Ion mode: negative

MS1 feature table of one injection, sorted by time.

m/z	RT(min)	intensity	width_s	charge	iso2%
457.779	1.77	1.1e1	7	-	-
316.878	1.80	8.1e0	10	-	-
179.874	1.82	3.0e0	10	-	-
143.901	1.85	1.4e1	10	-	-
115.923	1.85	8.5e0	13	-	-
432.773	1.85	3.0e0	10	-	-
307.792	1.89	1.3e1	8	-	-
148.903	1.90	1.1e1	18	-	-
140.899	1.96	1.0e1	9	-	-
222.838	2.01	6.1e0	8	-	-
142.901	2.02	1.1e1	10	-	-
502.692	2.04	4.1e0	6	-	-
148.899	2.06	1.2e1	10	-	-
214.830	2.06	8.1e0	9	-	-
309.850	2.06	7.6e0	7	-	-
342.852	2.07	1.0e1	12	-	-
102.951	2.07	8.3e0	12	-	-
257.834	2.07	5.1e0	12	-	-
103.925	2.11	8.8e0	8	-	-
145.901	2.11	7.1e0	12	-	-
1385.930	2.11	4.1e0	6	-	-
312.763	2.11	4.1e0	8	-	-
530.688	2.13	6.1e0	11	-	-
639.576	2.13	5.1e0	12	-	-
240.873	2.14	1.0e1	6	-	-
566.655	2.14	4.1e0	11	-	-
143.898	2.16	1.3e1	12	-	-
115.922	2.16	1.0e1	8	-	-
523.697	2.16	4.1e0	5	-	-
503.758	2.18	4.1e0	8	-	-
163.891	2.18	3.0e0	10	-	-
359.713	2.18	3.0e0	10	-	-
174.867	2.19	6.1e0	8	-	-
679.639	2.19	5.1e0	7	-	-
540.047	2.19	5.1e0	11	-	-
102.949	2.21	1.1e1	8	-	-
299.794	2.23	8.7e0	10	-	-
219.833	2.23	5.7e0	5	-	-
148.903	2.24	1.3e1	10	-	-
316.873	2.24	1.1e1	28	-	-
190.889	2.28	1.0e1	5	-	-
189.892	2.28	6.0e0	11	-	-
655.836	2.28	3.0e0	12	-	-
442.769	2.30	3.0e0	8	-	-
220.831	2.31	1.6e1	14	-	-
187.890	2.31	8.1e0	7	-	-
338.877	2.33	5.1e0	9	-	-
442.681	2.33	4.1e0	14	-	-
103.920	2.35	7.1e0	9	-	-
190.926	2.35	6.1e0	12	-	-
219.876	2.36	3.8e0	7	-	-
115.924	2.43	9.1e0	8	-	-
296.801	2.43	8.1e0	6	-	-
175.876	2.43	7.1e0	8	-	-
257.830	2.45	6.1e0	8	-	-
137.010	2.47	1.5e1	8	-	-
142.898	2.47	1.4e1	18	-	-
102.950	2.47	1.3e1	5	-	-
218.833	2.47	9.1e0	15	-	-
298.802	2.47	7.3e0	12	-	-
237.871	2.48	6.1e0	8	-	-
391.832	2.48	5.1e0	9	-	-
216.840	2.50	1.1e1	8	-	-
429.799	2.50	9.1e0	11	-	-
306.783	2.55	1.4e1	9	-	-
190.893	2.58	8.1e0	14	-	-
449.735	2.58	6.6e0	21	-	-
305.783	2.60	1.4e1	6	-	-
458.799	2.62	4.1e0	6	-	-
298.806	2.65	8.1e0	10	-	-
461.777	2.65	5.4e0	9	-	-
529.663	2.65	4.1e0	6	-	-
140.902	2.67	1.6e1	33	-	-
437.048	2.67	1.0e1	10	-	-
104.927	2.67	6.1e0	12	-	-
363.719	2.67	6.1e0	8	-	-
143.897	2.69	1.2e1	8	-	-
100.933	2.69	4.1e0	7	-	-
177.870	2.69	3.0e0	12	-	-
361.704	2.70	5.1e0	7	-	-
438.040	2.72	1.3e1	7	-	-
305.787	2.72	9.1e0	9	-	-
540.734	2.72	5.5e0	6	-	-
142.898	2.74	1.2e1	22	-	-
609.731	2.77	3.0e0	8	-	-
561.664	2.79	4.1e0	13	-	-
146.941	2.81	1.3e1	9	-	-
117.929	2.81	7.2e0	18	-	-
316.786	2.84	5.1e0	4	-	-
233.817	2.87	6.1e0	9	-	-
270.866	2.91	1.3e1	4	-	-
102.951	2.91	1.1e1	15	-	-
174.867	2.91	7.1e0	12	-	-
184.893	2.94	1.1e1	5	-	-
180.878	2.94	3.0e0	7	-	-
186.894	2.96	7.5e0	7	-	-
220.829	2.98	1.6e1	8	-	-
240.874	2.99	6.1e0	11	-	-
103.920	3.01	5.1e0	8	-	-
643.880	3.08	1.1e1	7	-	-
418.814	3.09	9.3e0	6	-	-
143.899	3.18	1.5e1	5	-	-
102.932	3.18	9.1e0	5	-	-
240.879	3.20	8.1e0	12	-	-
480.723	3.20	4.1e0	6	-	-
302.791	3.21	1.6e1	7	-	-
102.950	3.21	1.6e1	9	-	-
303.790	3.21	1.2e1	8	-	-
100.934	3.21	5.1e0	10	-	-
184.895	3.23	1.0e1	8	-	-
342.850	3.23	7.1e0	8	-	-
190.892	3.26	1.4e1	15	-	-
340.864	3.26	1.0e1	7	-	-
104.930	3.28	5.1e0	10	-	-
301.789	3.32	9.0e0	7	-	-
146.938	3.47	1.2e1	7	-	-
184.893	3.47	1.0e1	9	-	-
216.827	3.49	9.1e0	12	-	-
102.950	3.50	1.5e1	11	-	-
145.900	3.50	1.4e1	28	-	-
247.940	3.50	1.2e1	10	-	-
189.890	3.50	7.9e0	12	-	-
356.736	3.50	5.1e0	8	-	-
134.868	3.50	4.4e0	7	-	-
298.800	3.52	1.0e1	8	-	-
235.926	3.52	6.1e0	6	-	-
140.903	3.54	1.3e1	23	-	-
352.862	3.54	8.1e0	7	-	-
220.833	3.57	1.2e1	9	-	-
566.685	3.57	7.1e0	6	-	-
647.607	3.57	3.0e0	9	-	-
600.982	3.62	4.1e0	7	-	-
102.940	3.64	1.2e1	5	-	-
103.922	3.64	9.2e0	7	-	-
178.844	3.64	5.1e0	7	-	-
300.797	3.66	1.5e1	7	-	-
142.898	3.66	1.3e1	12	-	-
542.724	3.66	7.1e0	5	-	-
234.821	3.66	7.1e0	9	-	-
305.792	3.72	1.5e1	16	-	-
784.169	3.72	8.1e0	5	-	-
608.967	3.88	1.4e1	5	-	-
137.013	3.89	1.6e1	15	-	-
143.904	3.91	1.6e1	9	-	-
401.817	3.91	7.1e0	11	-	-
532.757	3.93	9.1e0	8	-	-
322.763	3.93	7.1e0	14	-	-
537.712	3.93	6.1e0	16	-	-
656.901	3.94	1.6e1	5	-	-
188.892	3.96	8.1e0	12	-	-
140.900	3.98	1.6e1	9	-	-
187.892	4.00	6.1e0	12	-	-
262.825	4.05	1.2e1	6	-	-
240.870	4.10	7.1e0	13	-	-
102.945	4.17	1.6e1	11	-	-
190.892	4.18	1.5e1	32	-	-
742.229	4.18	7.1e0	8	-	-
316.874	4.20	1.2e1	10	-	-
414.756	4.20	6.1e0	8	-	-
500.784	4.20	5.1e0	5	-	-
148.903	4.23	1.2e1	15	-	-
115.923	4.27	1.3e1	51	-	-
218.831	4.27	9.1e0	9	-	-
771.058	4.30	5.5e0	12	-	-
145.902	4.40	1.5e1	13	-	-
340.859	4.40	1.2e1	12	-	-
217.834	4.40	9.6e0	14	-	-
540.741	4.42	5.1e0	8	-	-
270.865	4.44	1.3e1	13	-	-
305.780	4.44	1.1e1	10	-	-
777.264	4.44	9.1e0	9	-	-
190.931	4.44	7.1e0	7	-	-
146.940	4.46	1.3e1	9	-	-
457.780	4.46	1.1e1	6	-	-
137.009	4.52	1.3e1	12	-	-
306.796	4.54	1.4e1	10	-	-
187.887	4.57	9.1e0	13	-	-
103.922	4.64	9.1e0	12	-	-
993.226	4.66	1.4e1	9	-	-
419.140	4.66	1.3e1	8	-	-
115.922	4.68	1.6e1	21	-	-
316.871	4.68	1.1e1	7	-	-
217.832	4.71	1.1e1	5	-	-
145.901	4.73	1.2e1	5	-	-
301.795	4.73	1.0e1	10	-	-
477.699	4.74	4.1e0	6	-	-
102.952	4.78	1.2e1	7	-	-
352.863	4.80	9.1e0	7	-	-
117.926	4.81	6.1e0	8	-	-
187.890	4.88	1.5e1	7	-	-
308.787	4.98	1.4e1	8	-	-
187.944	4.98	8.1e0	9	-	-
303.789	5.02	1.3e1	13	-	-
140.900	5.03	1.6e1	6	-	-
261.827	5.03	6.1e0	6	-	-
246.942	5.07	1.3e1	10	-	-
308.795	5.08	1.2e1	12	-	-
190.892	5.10	1.5e1	12	-	-
184.892	5.10	1.0e1	5	-	-
307.785	5.10	9.1e0	8	-	-
262.819	5.12	8.9e0	8	-	-
342.857	5.14	1.1e1	12	-	-
216.829	5.14	1.0e1	7	-	-
352.859	5.14	8.1e0	11	-	-
174.868	5.15	6.1e0	9	-	-
532.738	5.17	6.1e0	10	-	-
418.795	5.19	9.1e0	10	-	-
103.920	5.19	7.2e0	13	-	-
340.871	5.20	1.2e1	12	-	-
189.889	5.20	7.1e0	12	-	-
270.869	5.22	1.2e1	7	-	-
100.937	5.24	1.0e1	10	-	-
102.953	5.25	1.4e1	9	-	-
429.808	5.27	1.5e1	15	-	-
145.900	5.27	1.3e1	38	-	-
188.889	5.29	1.0e1	12	-	-
148.903	5.31	1.4e1	29	-	-
104.931	5.31	5.1e0	8	-	-
142.902	5.32	1.2e1	9	-	-
542.731	5.32	8.1e0	6	-	-
186.893	5.32	8.1e0	7	-	-
310.784	5.34	9.1e0	9	-	-
839.336	5.36	1.3e1	6	-	-
416.770	5.36	1.0e1	8	-	-
977.290	5.39	6.1e0	5	-	-
103.920	5.42	1.0e1	12	-	-
682.367	5.42	9.1e0	8	-	-
361.736	5.42	6.1e0	8	-	-
192.891	5.44	9.1e0	21	-	-
301.788	5.46	1.0e1	9	-	-
100.931	5.46	7.1e0	8	-	-
184.892	5.53	8.1e0	11	-	-
190.894	5.54	1.5e1	9	-	-
534.714	5.54	5.1e0	8	-	-
214.837	5.56	6.8e0	8	-	-
308.792	5.58	1.2e1	9	-	-
117.930	5.58	7.1e0	9	-	-
605.699	5.59	6.1e0	5	-	-
154.949	5.59	5.1e0	7	-	-
190.934	5.61	1.2e1	21	-	-
259.826	5.61	8.1e0	16	-	-
444.710	5.61	7.6e0	3	-	-
951.328	5.61	7.1e0	10	-	-
103.923	5.63	9.1e0	12	-	-
312.780	5.63	6.1e0	14	-	-
145.903	5.65	1.4e1	13	-	-
220.833	5.66	1.3e1	14	-	-
250.944	5.70	1.6e1	11	-	-
247.943	5.70	9.1e0	17	-	-
605.160	5.73	1.2e1	8	-	-
701.082	5.76	7.1e0	6	-	-
186.893	5.78	9.1e0	6	-	-
220.828	5.82	1.3e1	15	-	-
270.870	5.83	1.3e1	7	-	-
174.869	5.83	9.1e0	9	-	-
492.775	5.83	8.1e0	5	-	-
103.919	5.85	7.1e0	10	-	-
310.790	5.85	6.1e0	6	-	-
102.948	5.87	1.6e1	7	-	-
490.794	5.90	7.1e0	10	-	-
117.928	5.90	7.1e0	4	-	-
236.872	5.90	5.1e0	6	-	-
492.121	5.92	1.3e1	4	-	-
390.814	5.92	6.1e0	12	-	-
247.940	5.92	5.2e0	7	-	-
261.831	5.92	5.1e0	7	-	-
836.365	5.93	1.6e1	7	-	-
190.935	5.93	9.6e0	7	-	-
142.901	5.97	1.2e1	18	-	-
100.936	5.97	9.1e0	9	-	-
264.822	5.97	7.1e0	13	-	-
183.011	5.97	6.1e0	15	-	-
112.987	5.97	5.5e0	13	-	-
344.867	6.00	1.2e1	19	-	-
316.877	6.00	1.2e1	6	-	-
260.824	6.00	9.5e0	9	-	-
103.923	6.04	6.1e0	7	-	-
301.796	6.05	1.0e1	8	-	-
259.836	6.05	7.1e0	9	-	-
142.897	6.07	1.6e1	24	-	-
102.949	6.07	1.2e1	5	-	-
301.790	6.07	1.1e1	7	-	-
117.929	6.07	8.2e0	10	-	-
174.865	6.10	1.4e1	7	-	-
247.947	6.10	1.1e1	11	-	-
184.895	6.10	8.5e0	17	-	-
214.828	6.10	6.1e0	20	-	-
190.936	6.14	7.1e0	12	-	-
262.821	6.16	8.1e0	10	-	-
177.871	6.16	7.9e0	13	-	-
187.894	6.17	1.2e1	14	-	-
945.231	6.17	9.1e0	5	-	-
190.896	6.19	1.3e1	9	-	-
431.134	6.19	1.1e1	8	-	-
100.932	6.21	8.1e0	14	-	-
238.871	6.24	7.1e0	7	-	-
146.938	6.31	1.5e1	22	-	-
216.829	6.33	9.1e0	11	-	-
117.929	6.33	7.1e0	17	-	-
114.940	6.33	7.1e0	10	-	-
100.937	6.34	1.1e1	6	-	-
270.871	6.36	1.3e1	7	-	-
190.930	6.36	1.1e1	17	-	-
186.885	6.36	7.1e0	10	-	-
300.803	6.38	1.1e1	7	-	-
103.921	6.38	8.1e0	15	-	-
884.180	6.39	1.1e1	6	-	-
825.235	6.39	6.1e0	8	-	-
264.827	6.39	6.1e0	7	-	-
189.892	6.41	7.1e0	12	-	-
390.805	6.41	6.1e0	7	-	-
174.872	6.43	1.4e1	8	-	-
187.890	6.43	8.1e0	10	-	-
190.897	6.46	1.1e1	9	-	-
429.804	6.48	1.2e1	9	-	-
423.779	6.50	5.1e0	8	-	-
521.671	6.50	4.1e0	9	-	-
220.836	6.51	1.2e1	7	-	-
308.788	6.51	1.0e1	8	-	-
222.828	6.51	6.1e0	7	-	-
421.788	6.51	4.2e0	6	-	-
103.921	6.53	5.1e0	5	-	-
243.818	6.53	4.1e0	8	-	-
497.717	6.53	3.0e0	7	-	-
146.944	6.56	1.6e1	15	-	-
192.892	6.56	1.2e1	11	-	-
190.888	6.60	1.5e1	12	-	-
533.737	6.60	1.0e1	7	-	-
104.932	6.61	1.1e1	6	-	-
184.901	6.61	7.1e0	7	-	-
274.873	6.61	4.2e0	9	-	-
174.867	6.65	1.4e1	11	-	-
661.263	6.65	1.3e1	6	-	-
217.878	6.65	7.1e0	11	-	-
142.900	6.67	1.3e1	16	-	-
235.822	6.67	3.0e0	8	-	-
236.868	6.68	5.1e0	10	-	-
145.898	6.70	1.0e1	7	-	-
352.855	6.70	6.1e0	7	-	-
346.841	6.73	6.0e0	10	-	-
183.006	6.77	5.1e0	14	-	-
262.823	6.80	1.1e1	8	-	-
100.936	6.80	8.7e0	8	-	-
222.829	6.80	6.1e0	7	-	-
783.210	6.82	9.1e0	5	-	-
305.869	6.82	8.1e0	8	-	-
114.936	6.82	4.1e0	12	-	-
237.883	6.82	4.1e0	8	-	-
457.781	6.84	1.1e1	10	-	-
342.852	6.85	1.2e1	7	-	-
112.985	6.87	7.1e0	12	-	-
219.830	6.87	6.3e0	14	-	-
529.732	6.87	6.1e0	8	-	-
145.903	6.89	1.3e1	17	-	-
246.940	6.90	1.4e1	10	-	-
190.894	6.92	1.6e1	11	-	-
176.862	6.92	9.1e0	8	-	-
103.921	6.92	6.1e0	13	-	-
183.016	6.92	6.1e0	5	-	-
233.821	6.92	5.1e0	17	-	-
186.886	6.92	5.1e0	8	-	-
142.897	6.94	1.0e1	9	-	-
103.925	6.95	6.5e0	7	-	-
184.891	6.97	1.4e1	15	-	-
291.763	6.97	5.1e0	17	-	-
419.790	6.97	3.0e0	7	-	-
188.895	6.99	1.3e1	8	-	-
475.816	6.99	9.1e0	14	-	-
174.867	7.01	1.2e1	8	-	-
250.948	7.01	9.1e0	9	-	-
344.852	7.02	1.6e1	10	-	-
186.892	7.02	8.1e0	11	-	-
140.900	7.04	1.4e1	14	-	-
270.870	7.04	1.2e1	16	-	-
190.931	7.04	1.2e1	8	-	-
345.875	7.04	8.1e0	7	-	-
100.933	7.06	9.1e0	12	-	-
129.936	7.07	5.1e0	6	-	-
102.951	7.09	1.6e1	10	-	-
189.886	7.11	6.1e0	7	-	-
104.932	7.11	5.1e0	5	-	-
488.798	7.11	3.0e0	9	-	-
117.929	7.12	1.2e1	19	-	-
222.828	7.14	7.1e0	11	-	-
238.871	7.16	4.1e0	7	-	-
340.867	7.18	1.3e1	6	-	-
301.796	7.19	1.3e1	12	-	-
316.870	7.21	1.0e1	8	-	-
183.015	7.21	4.1e0	9	-	-
188.891	7.23	9.8e0	11	-	-
117.931	7.23	9.2e0	24	-	-
189.892	7.26	7.1e0	8	-	-
154.948	7.26	5.1e0	14	-	-
147.893	7.26	4.1e0	16	-	-
216.831	7.28	1.2e1	7	-	-
237.867	7.28	5.1e0	11	-	-
118.930	7.30	8.0e0	16	-	-
540.733	7.30	6.1e0	7	-	-
148.904	7.31	1.5e1	12	-	-
174.865	7.33	9.1e0	9	-	-
